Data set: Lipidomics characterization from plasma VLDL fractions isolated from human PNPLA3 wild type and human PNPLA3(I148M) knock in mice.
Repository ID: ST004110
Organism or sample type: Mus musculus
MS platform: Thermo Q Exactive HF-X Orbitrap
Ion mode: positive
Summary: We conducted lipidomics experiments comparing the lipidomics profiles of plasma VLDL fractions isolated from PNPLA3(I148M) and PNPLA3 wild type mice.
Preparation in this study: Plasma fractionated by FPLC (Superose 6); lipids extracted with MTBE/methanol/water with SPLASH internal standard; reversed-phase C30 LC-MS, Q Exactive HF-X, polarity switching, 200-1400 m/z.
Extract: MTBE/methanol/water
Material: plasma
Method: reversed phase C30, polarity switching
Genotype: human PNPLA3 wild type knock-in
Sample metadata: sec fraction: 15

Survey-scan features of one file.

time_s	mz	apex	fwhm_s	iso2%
403	258.1561	1.2e5	117	-
403	290.2337	1.1e5	60	-
403	761.5822	1.1e5	69	-
404	645.4982	1.8e5	99	-
404	297.1670	1.1e5	52	-
404	540.4107	1.0e5	60	-
404	309.2278	1.0e5	72	-
405	381.3404	1.2e5	93	-
406	747.5661	2.0e5	84	-
406	227.2117	1.0e5	58	-
407	464.3374	1.4e5	8	-
407	392.3733	1.2e5	8	-
407	211.1692	1.1e5	165	-
408	732.5471	2.8e5	84	-
408	673.5295	1.9e5	67	-
408	279.1585	1.9e5	28	-
408	529.3252	1.6e5	10	-
408	435.3220	1.6e5	13	-
408	616.4905	1.2e5	54	-
408	327.2016	1.0e5	91	-
409	479.3483	3.1e5	7	-
409	429.2401	3.0e5	8	-
409	803.5437	2.6e5	6	-
409	339.3733	1.5e5	48	-
409	209.0809	1.3e5	7	-
409	450.3581	1.2e5	10	-
410	436.3418	3.1e5	8	-
411	688.5210	3.8e5	78	-
411	716.5520	3.4e5	203	-
411	541.4509	2.9e5	77	-
411	790.5895	2.9e5	92	-
411	760.5784	2.3e5	65	-
411	513.4196	2.2e5	68	-
411	351.3297	1.8e5	96	-
411	211.0925	1.1e5	12	-
411	660.5166	1.1e5	29	-
412	703.5403	2.6e5	118	-
413	395.3560	3.1e5	190	-
413	469.3932	2.0e5	85	-
413	453.3980	1.9e5	88	-
413	310.3104	1.5e5	21	-
414	746.5627	4.1e5	236	-
415	388.3421	4.7e5	6	-
415	201.1598	1.1e5	124	-
415	385.2925	1.0e5	35	-
416	717.5560	1.4e5	77	-
417	689.5246	1.8e5	53	-
418	528.4379	1.2e5	63	-
419	392.3368	1.2e5	53	-
419	448.3376	1.1e5	36	-
420	791.5926	1.3e5	41	-
420	208.1696	1.1e5	148	-
422	312.3259	1.4e5	7	-
422	266.1475	1.0e5	60	-
424	585.4771	2.9e5	190	-
424	209.1649	1.1e5	235	-
424	406.3528	1.0e5	70	-
426	336.3256	2.3e5	107	-
426	436.3999	1.0e5	7	-
426	359.1674	1.0e5	89	-
427	717.6126	1.9e5	82	-
427	429.3188	1.2e5	69	-
427	771.6725	1.1e5	23	-
427	207.0854	1.0e5	26	-
428	487.3608	1.1e5	96	-
428	572.4642	1.0e5	82	-
429	420.3682	1.7e5	122	-
429	408.3323	1.5e5	150	-
429	353.1548	1.0e5	23	-
430	216.1594	1.1e5	49	-
430	785.6879	1.1e5	25	-
431	476.3067	1.2e5	187	-
432	739.5739	4.3e5	47	-
432	759.6731	1.8e5	48	-
432	392.3734	1.5e5	8	-
433	364.3420	3.3e5	266	-
433	760.6658	2.6e5	50	-
433	407.3339	1.2e5	114	-
433	211.0927	1.1e5	31	-
433	213.1710	1.1e5	37	-
435	224.9702	1.0e5	23	-
435	424.2820	1.0e5	14	-
436	719.6499	4.1e5	45	-
436	679.6355	3.1e5	44	-
436	740.5779	2.2e5	43	-
436	791.6897	1.9e5	45	-
436	716.6307	1.7e5	100	-
436	726.6927	1.2e5	34	-
436	740.7008	1.1e5	30	-
436	297.2404	1.1e5	22	-
436	354.3366	2.4e5	107	-
436	761.6938	2.0e5	58	-
437	683.6093	4.2e5	45	-
437	875.7564	1.5e5	45	-
437	455.2963	1.2e5	79	-
438	720.6529	1.3e5	37	-
438	290.2840	1.0e5	6	-
440	684.6127	2.2e5	43	-
440	353.3026	1.5e5	6	-
440	786.6856	1.1e5	45	-
